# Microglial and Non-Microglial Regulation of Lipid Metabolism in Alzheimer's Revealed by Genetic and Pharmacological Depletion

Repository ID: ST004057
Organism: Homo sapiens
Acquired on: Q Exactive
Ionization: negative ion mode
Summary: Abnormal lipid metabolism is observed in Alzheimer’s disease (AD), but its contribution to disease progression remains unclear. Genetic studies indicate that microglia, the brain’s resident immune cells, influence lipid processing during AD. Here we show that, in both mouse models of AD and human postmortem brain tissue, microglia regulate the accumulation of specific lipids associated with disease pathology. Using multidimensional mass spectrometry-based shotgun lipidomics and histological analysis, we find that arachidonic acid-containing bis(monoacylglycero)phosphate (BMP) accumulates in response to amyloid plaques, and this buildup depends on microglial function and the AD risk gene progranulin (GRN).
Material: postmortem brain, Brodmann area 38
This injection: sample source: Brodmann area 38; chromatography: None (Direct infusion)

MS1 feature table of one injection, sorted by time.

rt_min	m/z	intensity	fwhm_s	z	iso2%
2.98	597.469	9.7e4	2	-	-
2.98	563.499	8.7e4	3	-	-
3.01	641.942	7.9e4	4	-	-
3.02	558.950	8.7e4	6	-	-
3.02	581.868	5.7e4	3	-	-
3.04	893.638	8.0e4	6	-	-
3.04	690.938	7.0e4	6	-	-
3.04	558.278	6.9e4	4	-	-
3.05	916.843	9.7e4	3	-	-
3.05	684.535	8.7e4	3	-	-
3.05	608.946	8.6e4	8	-	-
3.05	592.860	8.1e4	4	-	-
3.05	593.231	7.0e4	3	-	-
3.06	860.584	1.5e5	7	-	-
3.06	559.467	1.4e5	3	-	-
3.06	804.530	1.2e5	12	-	-
3.06	701.486	1.2e5	6	-	-
3.06	588.488	1.0e5	28	-	-
3.06	817.495	9.5e4	22	-	-
3.06	820.578	9.1e4	14	-	-
3.06	867.510	8.7e4	6	-	-
3.06	601.491	7.6e4	6	-	-
3.06	593.445	6.4e4	5	-	-
3.06	685.584	6.3e4	5	-	-
3.06	630.534	6.2e4	4	-	-
3.07	785.510	1.3e5	7	-	-
3.07	855.493	1.2e5	7	-	-
3.07	723.490	1.2e5	5	-	-
3.07	976.776	1.1e5	10	-	-
3.07	872.530	1.1e5	12	-	-
3.07	563.518	1.0e5	5	-	-
3.07	879.493	1.0e5	5	-	-
3.07	905.510	9.8e4	4	-	-
3.07	858.651	8.8e4	10	-	-
3.07	909.635	8.3e4	4	-	-
3.07	868.510	8.1e4	5	-	-
3.07	609.483	7.5e4	6	-	-
3.08	858.920	1.1e5	6	-	-
3.09	607.883	9.6e4	13	-	-
3.09	617.941	7.8e4	8	-	-
3.09	876.581	7.7e4	4	-	-
3.10	824.654	1.5e5	7	-	-
3.10	595.883	1.3e5	8	-	-
3.10	776.502	1.3e5	8	-	-
3.10	925.917	1.3e5	6	-	-
3.10	826.670	1.3e5	18	-	-
3.10	901.535	1.0e5	8	-	-
3.10	563.499	8.7e4	8	-	-
3.10	766.508	5.4e4	4	-	-
3.11	626.945	1.5e5	17	-	-
3.11	760.533	1.5e5	6	-	-
3.11	582.278	1.5e5	3	-	-
3.11	625.938	1.3e5	15	-	-
3.11	919.664	1.3e5	8	-	-
3.11	651.401	6.4e4	6	-	-
3.11	821.546	1.3e5	7	-	-
3.11	885.587	1.1e5	8	-	-
3.11	958.913	1.0e5	12	-	-
3.11	762.514	1.0e5	7	-	-
3.11	752.842	9.9e4	5	-	-
3.11	560.449	8.6e4	5	-	-
3.11	908.529	8.3e4	12	-	-
3.11	915.489	8.0e4	4	-	-
3.12	809.929	9.1e4	4	-	-
3.12	558.949	8.6e4	2	-	-
3.12	872.630	7.4e4	8	-	-
3.13	871.562	7.2e4	9	-	-
3.13	724.426	7.2e4	10	-	-
3.13	826.510	6.0e4	7	-	-
3.14	804.559	1.4e5	18	-	-
3.14	723.510	1.0e5	5	-	-
3.14	847.636	1.0e5	9	-	-
3.14	604.357	8.6e4	6	-	-
3.14	718.460	8.5e4	4	-	-
3.14	866.497	7.3e4	4	-	-
3.16	726.939	1.1e5	12	-	-
3.16	700.410	1.1e5	15	-	-
3.16	674.478	9.0e4	8	-	-
3.16	810.938	7.0e4	7	-	-
3.16	861.587	6.5e4	5	-	-
3.17	760.543	1.6e5	3	1	-
3.17	676.942	1.5e5	12	-	-
3.17	794.525	1.5e5	8	-	-
3.17	617.366	1.4e5	6	-	-
3.17	808.659	1.4e5	5	-	-
3.17	701.486	1.4e5	3	-	-
3.17	753.011	1.3e5	3	-	-
3.17	729.009	1.1e5	10	-	-
3.17	715.500	1.1e5	6	-	-
3.17	741.377	1.0e5	4	-	-
3.17	702.509	8.5e4	10	-	-
3.17	746.527	8.2e4	6	-	-
3.17	834.782	7.4e4	4	-	-
3.17	678.467	7.3e4	5	-	-
3.17	582.450	7.1e4	6	-	-
3.17	808.924	6.7e4	3	-	-
3.17	606.875	1.6e5	9	-	-
3.17	572.476	9.7e4	27	-	-
3.17	629.541	8.4e4	8	-	-
3.18	759.933	1.4e5	11	-	-
3.18	699.490	1.2e5	14	-	-
3.18	593.867	1.2e5	4	-	-
3.18	871.618	1.1e5	10	-	-
3.18	566.518	9.0e4	6	-	-
3.18	588.501	8.7e4	4	-	-
3.18	586.346	8.5e4	5	-	-
3.18	622.481	8.5e4	13	-	-
3.18	868.942	7.0e4	6	-	-
3.19	617.867	1.2e5	10	-	-
3.19	753.556	1.1e5	13	-	-
3.19	765.012	1.1e5	9	-	-
3.19	643.441	8.3e4	7	-	-
3.19	768.548	8.2e4	5	-	-
3.19	916.844	7.9e4	6	-	-
3.19	726.365	7.3e4	12	-	-
3.19	802.510	7.3e4	3	-	-
3.22	855.493	1.2e5	5	-	-
3.23	678.397	1.5e5	4	-	-
3.23	903.598	1.4e5	5	-	-
3.23	769.527	9.0e4	4	-	-
3.23	651.401	7.2e4	5	-	-
3.24	968.934	1.3e5	3	-	-
3.24	876.929	7.4e4	8	-	-
3.24	896.556	5.0e4	4	-	-
3.24	925.918	1.2e5	4	-	-
3.24	770.563	1.1e5	3	-	-
3.24	771.529	1.0e5	6	-	-
3.24	979.556	8.6e4	5	-	-
3.24	591.946	6.8e4	4	-	-
3.25	722.507	1.6e5	6	-	-
3.25	731.499	1.2e5	22	-	-
3.25	825.925	1.2e5	8	-	-
3.25	919.664	9.3e4	12	-	-
3.25	825.658	7.9e4	3	-	-
3.25	563.499	7.1e4	4	-	-
3.26	768.539	1.7e5	6	-	-
3.26	931.629	1.4e5	19	-	-
3.26	760.534	1.3e5	6	-	-
3.26	581.948	1.2e5	4	-	-
3.26	776.936	1.2e5	7	-	-
3.26	634.942	1.1e5	5	-	-
3.26	772.478	1.0e5	5	-	-
3.26	834.262	7.3e4	3	-	-
3.27	605.366	1.5e5	19	-	-
3.27	581.366	1.3e5	5	-	-
3.27	580.958	1.1e5	6	-	-
3.27	809.930	1.1e5	4	-	-
3.27	876.579	9.8e4	5	-	-
3.27	700.981	8.4e4	6	-	-
3.27	891.596	6.8e4	5	-	-
3.27	766.509	5.8e4	5	-	-
3.28	773.988	1.1e5	5	-	-
3.28	780.583	1.1e5	7	-	-
3.28	830.584	1.1e5	15	-	-
3.28	820.579	1.0e5	19	-	-
3.28	829.572	9.7e4	9	-	-
3.28	753.488	9.4e4	7	-	-
3.28	681.467	8.7e4	7	-	-
3.28	915.489	6.6e4	13	-	-
3.29	858.920	9.6e4	10	-	-
3.30	822.572	8.3e4	7	-	-
3.31	583.452	1.1e5	16	-	-
3.31	724.522	1.0e5	16	-	-
3.31	701.989	9.7e4	7	-	-
3.31	905.510	9.5e4	11	-	-
3.31	888.661	9.1e4	7	-	-
3.31	847.637	8.4e4	5	-	-
3.31	871.563	7.5e4	8	-	-
3.31	558.949	7.3e4	8	-	-
3.31	774.493	7.1e4	6	-	-
3.33	731.989	6.6e4	7	-	-
3.34	759.495	1.1e5	23	-	-
3.34	809.930	7.8e4	5	-	-
3.34	584.946	7.0e4	9	-	-
3.35	922.648	1.6e5	5	-	-
3.35	678.459	1.4e5	5	-	-
3.35	617.365	1.3e5	11	-	-
3.35	608.946	8.7e4	7	-	-
3.35	732.475	8.4e4	5	-	-
3.35	588.501	7.9e4	6	-	-
3.35	804.530	7.0e4	4	-	-
3.36	783.531	1.4e5	18	-	-
3.36	760.941	1.2e5	27	-	-
3.36	592.561	8.4e4	14	-	-
3.36	741.377	8.4e4	5	-	-
3.37	607.883	1.1e5	23	-	-
3.37	717.934	6.8e4	4	-	-
3.37	686.803	6.0e4	3	-	-
3.38	889.557	1.3e5	6	-	-
3.38	863.649	1.2e5	12	-	-
3.38	659.544	9.6e4	7	-	-
3.38	665.434	8.3e4	3	-	-
3.38	566.517	7.8e4	5	-	-
3.38	769.527	7.5e4	5	-	-
3.38	802.510	7.2e4	6	-	-
3.38	717.520	6.9e4	5	-	-
3.38	651.400	6.1e4	7	-	-
3.38	835.483	1.1e5	7	-	-
3.38	934.933	1.1e5	5	-	-
3.38	880.601	1.0e5	3	-	-
